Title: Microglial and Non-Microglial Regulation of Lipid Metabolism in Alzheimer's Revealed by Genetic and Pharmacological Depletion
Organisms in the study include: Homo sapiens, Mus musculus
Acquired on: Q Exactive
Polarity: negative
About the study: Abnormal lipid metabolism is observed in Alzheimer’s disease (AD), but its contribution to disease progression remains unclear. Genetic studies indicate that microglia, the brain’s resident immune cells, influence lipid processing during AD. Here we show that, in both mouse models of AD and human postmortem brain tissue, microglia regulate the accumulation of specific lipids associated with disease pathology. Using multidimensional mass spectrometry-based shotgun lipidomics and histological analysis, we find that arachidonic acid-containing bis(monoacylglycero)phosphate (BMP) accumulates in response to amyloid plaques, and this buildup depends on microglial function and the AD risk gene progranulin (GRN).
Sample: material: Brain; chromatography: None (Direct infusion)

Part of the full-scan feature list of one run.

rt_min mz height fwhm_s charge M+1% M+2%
0.03 847.502 9.5e4 3 - - -
0.04 904.513 8.4e4 3 - - -
0.04 824.528 6.2e4 3 - - -
0.06 809.561 9.7e4 10 - - -
0.06 923.608 9.7e4 3 - - -
0.07 784.692 8.9e4 7 - - -
0.08 738.537 9.4e4 4 - - -
0.09 689.482 9.7e4 13 - - -
0.09 974.783 9.8e4 7 - - -
0.09 890.680 9.6e4 6 - - -
0.09 776.495 9.0e4 3 - - -
0.09 702.614 8.9e4 13 - - -
0.09 902.634 8.8e4 9 - - -
0.09 752.845 8.3e4 6 - - -
0.12 843.590 9.2e4 7 - - -
0.13 513.441 9.3e4 5 - - -
0.13 815.515 8.4e4 7 - - -
0.15 673.569 8.1e4 3 - - -
0.16 613.493 7.4e4 5 - - -
0.16 876.483 9.2e4 4 - - -
0.17 861.546 8.5e4 4 - - -
0.19 716.593 7.9e4 4 - - -
0.21 987.837 7.1e4 3 - - -
0.25 588.581 2.9e2 3 - - -
0.26 588.573 1.7e2 4 - - -
0.27 587.538 1.4e2 4 - - -
0.28 587.478 1.6e2 4 - - -
0.30 587.507 3.1e2 4 - - -
0.30 587.498 3.1e2 4 - - -
0.30 587.519 2.6e2 4 - - -
0.30 587.528 1.9e2 4 - - -
0.30 588.483 2.7e2 4 - - -
0.30 587.458 1.6e2 4 - - -
0.31 588.450 3.2e2 4 - - -
0.32 588.502 2.7e2 4 - - -
0.33 587.438 2.6e2 5 2 74 -
0.34 588.460 3.0e2 5 - - -
0.34 587.448 3.0e2 6 - - -
0.36 588.429 2.9e2 13 - - -
0.36 587.419 1.8e2 6 - - -
0.37 588.437 2.9e2 14 - - -
0.37 587.409 1.8e2 6 - - -
0.37 587.943 1.7e2 6 - - -
0.38 587.377 1.7e2 4 2 101 -
0.40 588.382 2.8e2 5 - - -
0.40 587.351 2.4e2 4 2 117 -
0.43 587.391 1.8e2 6 - - -
0.44 587.340 1.8e2 4 - - -
0.46 587.417 1.9e2 2 2 103 -
0.49 588.399 3.4e2 11 - - -
0.49 587.380 2.7e2 7 - - -
0.49 588.410 2.5e2 12 - - -
0.49 587.372 1.9e2 4 - - -
0.50 588.420 3.1e2 14 - - -
0.50 587.358 3.0e2 10 2 62 -
0.50 588.389 2.8e2 12 - - -
0.51 663.522 3.3e2 9 - - -
0.51 588.367 2.9e2 10 - - -
0.53 588.357 2.8e2 2 - - -
0.58 750.480 9.3e4 6 - - -
0.58 791.596 9.1e4 4 - - -
0.58 794.504 8.0e4 4 - - -
0.58 606.886 7.7e4 5 - - -
0.60 753.560 9.7e4 4 - - -
0.60 844.482 6.9e4 6 - - -
0.61 846.477 9.0e4 9 - - -
0.61 596.354 7.6e4 3 - - -
0.61 684.471 7.1e4 4 - - -
0.62 806.464 9.0e4 4 - - -
0.63 904.650 9.7e4 6 - - -
0.63 755.497 8.0e4 3 - - -
0.64 879.521 8.6e4 6 - - -
0.64 500.252 7.6e4 5 - - -
0.64 588.472 8.1e4 4 - - -
0.65 866.499 7.7e4 7 - - -
0.66 768.455 8.5e4 6 - - -
0.68 680.571 7.8e4 3 - - -
0.69 685.550 7.5e4 6 - - -
0.70 833.544 8.7e4 15 - - -
0.70 761.486 8.5e4 8 - - -
0.70 837.471 7.7e4 2 - - -
0.71 831.485 9.3e4 11 - - -
0.72 852.638 8.8e4 17 - - -
0.73 640.343 9.1e4 9 - - -
0.73 782.405 7.4e4 5 - - -
0.74 864.501 9.6e4 6 - - -
0.74 861.545 8.9e4 14 - - -
0.75 815.722 9.4e4 11 - - -
0.75 606.886 9.0e4 4 - - -
0.75 558.311 7.3e4 8 - - -
0.76 740.517 8.6e4 3 - - -
0.76 681.500 8.5e4 4 - - -
0.76 815.515 7.4e4 8 - - -
0.77 822.631 9.7e4 3 - - -
0.77 804.550 9.6e4 9 - - -
0.77 680.571 8.8e4 3 - - -
0.77 779.538 8.6e4 4 - - -
0.77 824.471 8.2e4 9 - - -
0.77 886.441 7.9e4 3 - - -
0.78 662.535 8.9e4 12 - - -
0.78 591.400 6.8e4 7 - - -
0.78 866.515 9.5e4 8 - - -
0.81 787.501 8.5e4 5 - - -
0.82 815.722 9.3e4 5 - - -
0.82 904.651 9.2e4 4 - - -
0.82 820.638 8.8e4 7 - - -
0.82 759.470 6.5e4 2 - - -
0.83 879.520 9.7e4 6 - - -
0.83 906.593 9.1e4 4 - - -
0.85 500.252 8.5e4 7 - - -
0.85 795.593 8.1e4 5 - - -
0.86 631.541 8.1e4 4 - - -
0.86 681.500 7.9e4 4 - - -
0.86 945.501 7.7e4 10 - - -
0.86 976.925 7.4e4 5 - - -
0.86 692.483 7.3e4 5 - - -
0.87 796.596 9.0e4 5 - - -
0.87 654.556 8.7e4 5 - - -
0.87 739.391 7.8e4 6 - - -
0.88 793.545 9.0e4 7 - - -
0.89 860.937 8.5e4 6 - - -
0.89 884.469 8.2e4 5 - - -
0.89 685.550 7.1e4 4 - - -
0.90 892.926 7.5e4 8 - - -
0.91 626.524 9.4e4 5 - - -
0.91 791.596 7.4e4 8 - - -
0.93 818.579 9.8e4 9 - - -
0.95 591.399 8.2e4 17 - - -
0.96 559.950 9.8e4 5 - - -
0.96 819.571 8.5e4 6 - - -
0.97 815.722 7.7e4 7 - - -
0.97 842.929 6.9e4 10 - - -
0.98 846.477 8.8e4 13 - - -
0.98 796.463 9.7e4 5 - - -
0.98 866.515 7.1e4 7 - - -
0.99 898.505 8.7e4 10 - - -
0.99 599.317 7.6e4 11 - - -
1.00 852.639 9.2e4 7 - - -
1.00 824.472 8.3e4 5 - - -
1.00 629.373 7.5e4 6 - - -
1.03 860.470 9.4e4 8 - - -
1.03 833.502 8.7e4 3 - - -
1.03 843.590 8.5e4 7 - - -
1.03 884.469 8.2e4 7 - - -
1.03 529.309 7.8e4 4 - - -
1.03 692.939 6.9e4 7 - - -
1.05 718.535 9.7e4 14 - - -
1.05 904.594 8.5e4 5 - - -
1.05 791.596 7.3e4 5 - - -
1.05 942.922 9.7e4 4 - - -
1.05 893.616 8.8e4 14 - - -
1.06 795.593 9.8e4 11 - - -
1.06 856.514 8.0e4 10 - - -
1.07 874.604 9.6e4 4 - - -
1.07 810.596 8.2e4 12 - - -
1.07 755.497 8.1e4 4 - - -
1.10 879.520 8.7e4 6 - - -
1.10 714.504 7.8e4 4 - - -
1.11 890.680 8.5e4 3 - - -
1.12 866.514 8.6e4 5 - - -
1.12 846.615 7.5e4 5 - - -
1.12 613.493 7.4e4 3 - - -
1.12 782.405 7.3e4 6 - - -
1.12 905.598 6.7e4 3 - - -
1.12 529.309 6.4e4 3 - - -
1.12 500.252 6.9e4 7 - - -
1.12 903.520 6.8e4 3 - - -
1.14 794.504 7.7e4 8 - - -
1.14 629.373 7.0e4 4 - - -
1.16 819.571 7.1e4 8 - - -
1.16 651.473 6.4e4 5 - - -
1.17 640.343 7.4e4 10 - - -
1.17 768.455 7.1e4 18 - - -
1.18 658.431 7.3e4 6 - - -
1.18 911.462 7.3e4 7 - - -
1.18 830.588 7.3e4 3 - - -
1.19 889.668 9.8e4 18 - - -
1.20 795.593 8.6e4 7 - - -
1.20 654.556 8.2e4 15 - - -
1.20 926.516 7.3e4 9 - - -
1.20 714.504 6.6e4 3 - - -
1.21 742.493 9.7e4 10 - - -
1.21 650.400 6.9e4 6 - - -
1.22 684.471 9.3e4 4 - - -
1.22 822.478 9.0e4 14 - - -
1.22 845.606 8.8e4 21 - - -
1.22 890.680 8.5e4 5 - - -
1.22 852.523 8.1e4 7 - - -
1.22 878.635 6.9e4 4 - - -
1.22 824.351 6.1e4 7 - - -
1.23 884.469 9.7e4 10 - - -
1.23 820.539 8.3e4 8 - - -
1.24 846.477 9.4e4 6 - - -
1.25 900.482 9.0e4 13 - - -
1.25 844.482 8.1e4 9 - - -
1.26 754.548 8.8e4 12 - - -
1.26 576.951 8.1e4 6 - - -
1.26 815.514 7.2e4 5 - - -
1.27 760.581 9.3e4 29 - - -
1.27 820.638 8.1e4 12 - - -
